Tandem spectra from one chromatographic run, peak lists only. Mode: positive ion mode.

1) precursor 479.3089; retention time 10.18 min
```text
98.9858	9999
116.9931	3154
147.0534	4130
268.1765	3262
268.8489	2391
275.0975	2065
279.1969	3371
300.2484	2391
311.1356	3806
419.2104	2065
422.2393	3154
435.3480	4023
476.1878	2282
477.2941	2608
```

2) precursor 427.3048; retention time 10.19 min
```text
90.9794	850
120.9852	492
135.0812	537
171.1346	604
191.1009	626
191.9715	559
218.0177	738
276.1797	760
279.9769	470
371.1753	582
411.2508	716
425.1952	1006
427.3022	9999
```

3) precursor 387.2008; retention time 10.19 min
```text
106.8757	330
142.1313	659
166.0783	549
177.0524	361
245.2319	345
283.1525	565
341.1951	1632
342.2087	251
385.1766	330
385.2597	3423
385.2955	1350
387.1994	9999
```

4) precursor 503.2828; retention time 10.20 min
```text
115.0741	499
141.1367	516
166.1250	482
259.2485	399
333.1956	449
433.9673	482
443.3348	466
448.3726	366
457.2747	1031
464.9468	366
486.2696	316
501.3341	699
501.3651	882
503.2831	9999
```

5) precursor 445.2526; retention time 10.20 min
```text
90.9764	2457
133.0820	2368
140.0419	2017
165.0885	2544
255.2230	1930
338.0744	2106
339.0801	3859
367.0683	2106
394.4350	2808
399.2317	8684
442.3694	1930
443.2045	1842
443.2918	8157
443.3289	9999
```

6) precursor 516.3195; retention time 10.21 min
```text
168.8894	8214
248.1398	7853
304.9710	6784
311.1333	6072
325.1935	7145
428.2605	9999
432.9615	7499
469.3155	9999
471.0503	6426
476.9784	9284
513.3327	7853
```

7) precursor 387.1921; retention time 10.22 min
```text
80.9454	1397
98.9846	2132
183.1828	2278
192.0323	1764
283.1636	2573
314.7595	1323
321.9918	1690
339.3372	1837
341.1969	4705
371.2317	1912
385.2618	9999
385.2912	8451
```

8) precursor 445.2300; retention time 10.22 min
```text
140.0457	1202
180.1836	1202
189.0743	1311
217.1059	1421
285.2539	1639
304.9892	1639
307.1314	1366
386.2220	1202
390.2554	1257
397.2471	1257
399.2458	2787
441.8456	1585
443.3054	9999
443.3361	7650
```

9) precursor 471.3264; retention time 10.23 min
```text
95.0895	507
103.0395	422
231.2136	388
245.1275	473
251.1819	507
257.0226	558
284.1999	422
327.2382	388
354.9943	422
468.4723	456
469.2697	659
469.3109	490
469.3746	422
471.3284	9999
```

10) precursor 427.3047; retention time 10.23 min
```text
165.0921	1032
219.1355	459
296.3011	482
367.1509	1032
372.1816	642
427.3037	9999
```

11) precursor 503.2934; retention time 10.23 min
```text
80.9338	1700
205.1057	2599
275.1551	3200
280.2662	1600
357.1864	1799
361.9109	1600
411.2585	4499
457.2736	1600
458.2850	2100
485.3458	2100
501.3400	9999
501.4214	1799
```

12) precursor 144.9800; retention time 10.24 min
```text
103.9583	565
121.9660	9999
122.0285	702
131.9612	2125
132.9643	546
144.9808	2651
```

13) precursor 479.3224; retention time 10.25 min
```text
89.0624	764
98.9851	3357
129.0514	579
142.9486	509
145.1015	695
267.1675	1180
283.1745	463
311.1358	810
357.2248	532
387.2424	555
430.4391	648
435.3563	440
436.3677	695
479.3254	9999
```

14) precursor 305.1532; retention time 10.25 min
```text
80.9485	615
275.1143	662
303.1121	898
303.1499	1111
305.1554	9999
```

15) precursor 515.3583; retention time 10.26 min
```text
133.0821	506
139.0360	395
171.1395	506
256.2525	443
426.1067	443
443.0849	348
469.3156	395
470.3207	443
473.2778	316
475.0455	316
489.8171	332
510.5242	427
512.4905	649
515.3521	9999
```

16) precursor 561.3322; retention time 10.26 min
```text
80.9453	547
98.9852	450
281.0745	530
412.2205	482
457.2606	579
479.2639	450
490.2522	530
514.3455	466
515.3359	450
516.3199	900
539.9696	579
559.3827	9355
559.5190	2573
561.3245	9999
```

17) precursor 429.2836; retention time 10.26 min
```text
95.0814	532
193.1281	681
218.9723	425
241.0341	468
279.1461	660
290.9988	638
319.0381	532
335.0419	787
361.1738	489
370.0132	617
371.2363	766
427.3039	9999
429.2823	2978
```

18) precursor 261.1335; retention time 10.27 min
```text
205.0809	685
235.0939	758
261.1297	9999
```

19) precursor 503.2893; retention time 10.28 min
```text
128.0697	397
180.1005	432
198.0789	380
207.0917	484
357.1829	829
399.2302	898
442.3984	708
455.3288	570
457.2765	1795
462.9958	484
500.4427	501
501.3335	898
501.3678	622
503.2841	9999
```

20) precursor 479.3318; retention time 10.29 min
```text
87.0401	406
98.9834	2873
111.0488	537
116.9934	450
124.1210	479
124.9353	392
133.1026	406
311.1350	595
421.1768	435
436.3576	377
464.3218	493
465.3899	450
477.1350	392
479.3261	9999
```

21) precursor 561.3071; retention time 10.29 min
```text
124.0873	916
203.1237	585
268.2612	521
327.3387	837
473.2930	426
515.3091	1169
516.3336	537
521.0374	616
532.7864	474
559.3074	569
559.3805	9999
559.5142	1563
```

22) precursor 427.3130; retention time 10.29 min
```text
85.0293	856
190.9696	489
233.1602	581
267.1132	581
379.3173	673
381.2619	581
387.1184	856
409.3151	765
420.0616	520
425.1765	673
425.3052	1070
427.3074	9999
```

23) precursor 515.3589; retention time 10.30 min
```text
98.9817	593
308.3471	403
328.2019	277
351.0938	353
371.2356	277
400.3011	290
411.2827	366
450.9961	315
512.4662	391
512.5062	1097
513.2570	429
513.3585	290
513.3943	391
515.3553	9999
```

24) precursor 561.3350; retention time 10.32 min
```text
81.0669	533
128.0619	583
282.2351	600
282.2819	983
310.3092	566
366.2776	617
415.2231	550
428.9623	533
457.2777	667
515.3072	1333
559.3270	717
559.3773	9999
559.4956	1933
559.5177	1766
```

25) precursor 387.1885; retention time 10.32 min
```text
182.1667	1148
186.7971	1756
341.0871	1756
341.1915	5336
342.1938	1351
343.2119	1689
368.3458	1351
384.6920	2567
385.1850	1418
385.2526	9999
```

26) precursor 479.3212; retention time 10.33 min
```text
80.9745	382
85.1013	590
89.0574	365
98.9821	1979
98.9995	573
124.9347	590
205.1029	521
267.1739	503
284.3259	365
311.1359	486
338.2232	417
465.3866	417
477.2321	451
479.3253	9999
```

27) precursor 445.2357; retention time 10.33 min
```text
80.9452	406
140.0385	332
195.1146	332
218.1161	590
234.1352	535
330.0496	461
336.3253	517
353.2320	443
399.2297	1199
400.2411	904
443.3065	3984
445.2404	9999
```

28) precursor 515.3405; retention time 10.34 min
```text
87.0434	6817
133.0690	4773
186.1211	8182
424.4107	4773
441.0763	4773
449.1967	5456
469.3102	4091
469.3515	6365
479.3543	4773
512.5073	6365
513.3485	9999
```

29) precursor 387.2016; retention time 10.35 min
```text
198.1030	355
208.0979	343
215.9821	267
255.1166	457
283.1730	419
295.1902	267
325.3371	431
341.1982	964
372.2252	355
385.2556	2119
385.2960	673
387.1983	9999
```

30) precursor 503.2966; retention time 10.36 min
```text
87.0431	4167
168.0721	2500
183.0678	4287
241.1133	3691
266.9800	3215
320.2584	2500
337.2349	3095
344.2292	3452
399.2247	2976
423.3030	2500
447.2266	3215
457.2701	9999
500.3427	3691
501.3406	7262
```

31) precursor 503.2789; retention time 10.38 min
```text
87.0541	707
133.9814	489
147.0507	580
149.1355	743
151.0734	598
153.0885	435
248.0484	453
309.2817	634
353.2277	507
399.2362	815
411.2663	525
457.2829	1196
501.3433	1449
503.2816	9999
```

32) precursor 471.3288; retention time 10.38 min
```text
199.0937	693
236.8763	544
299.1901	421
328.1377	594
381.2062	520
385.2143	421
412.9888	446
421.2273	396
469.2522	520
469.3184	767
469.4425	619
471.3271	9999
```

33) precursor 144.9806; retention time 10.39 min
```text
121.9657	9999
131.9610	2440
144.9790	2739
```

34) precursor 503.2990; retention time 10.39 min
```text
90.9742	1667
167.9256	1759
222.0872	3425
243.1140	3335
253.1434	2779
401.2602	1852
426.1293	1667
457.2852	9999
500.2055	1575
500.3163	1667
501.2987	2129
501.3398	2500
501.4556	4166
```

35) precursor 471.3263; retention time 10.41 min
```text
175.1025	652
321.1722	583
322.6902	443
342.9680	629
361.9140	652
365.0031	443
406.2226	1049
425.2817	373
454.9985	513
469.3266	536
469.3765	606
471.3295	9999
```

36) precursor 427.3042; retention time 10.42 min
```text
90.9787	1291
120.0892	554
137.0924	461
191.1056	498
247.1646	424
309.1285	424
336.3164	590
358.9143	406
385.1818	572
425.0880	443
425.2840	388
427.3013	9999
```

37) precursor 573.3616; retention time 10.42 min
```text
283.2644	729
287.1543	641
400.3545	641
407.2032	729
487.1493	583
503.4363	583
504.2249	729
526.1642	612
527.3432	583
570.3265	875
570.3749	1137
571.4166	3586
571.5053	641
573.3592	9999
```

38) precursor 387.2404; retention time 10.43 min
```text
168.0723	1682
339.3412	1770
341.1909	4870
371.2250	2391
384.9407	1948
385.2586	9999
```

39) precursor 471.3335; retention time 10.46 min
```text
117.0898	654
261.2628	572
345.9313	552
352.2014	450
353.1541	429
388.0882	1002
424.3411	470
425.8842	511
427.2624	572
433.0080	368
468.3608	429
469.2102	388
469.3080	675
471.3312	9999
```

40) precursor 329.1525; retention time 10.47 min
```text
90.9769	7840
95.0475	4594
167.0677	5945
283.1382	6219
327.1903	9999
327.3726	5945
```

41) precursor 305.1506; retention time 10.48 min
```text
120.9793	3222
184.8894	3900
216.0930	5084
243.1310	5084
303.3097	9999
```

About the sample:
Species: Homo sapiens
MS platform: maXis impact HD
Study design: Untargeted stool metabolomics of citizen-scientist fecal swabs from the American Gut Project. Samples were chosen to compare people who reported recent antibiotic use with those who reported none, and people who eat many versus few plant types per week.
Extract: 90% ethanol-water
Material: stool (fecal swab)
Method: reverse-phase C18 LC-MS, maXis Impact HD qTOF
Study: American Gut Phase 1 - Metabolomics
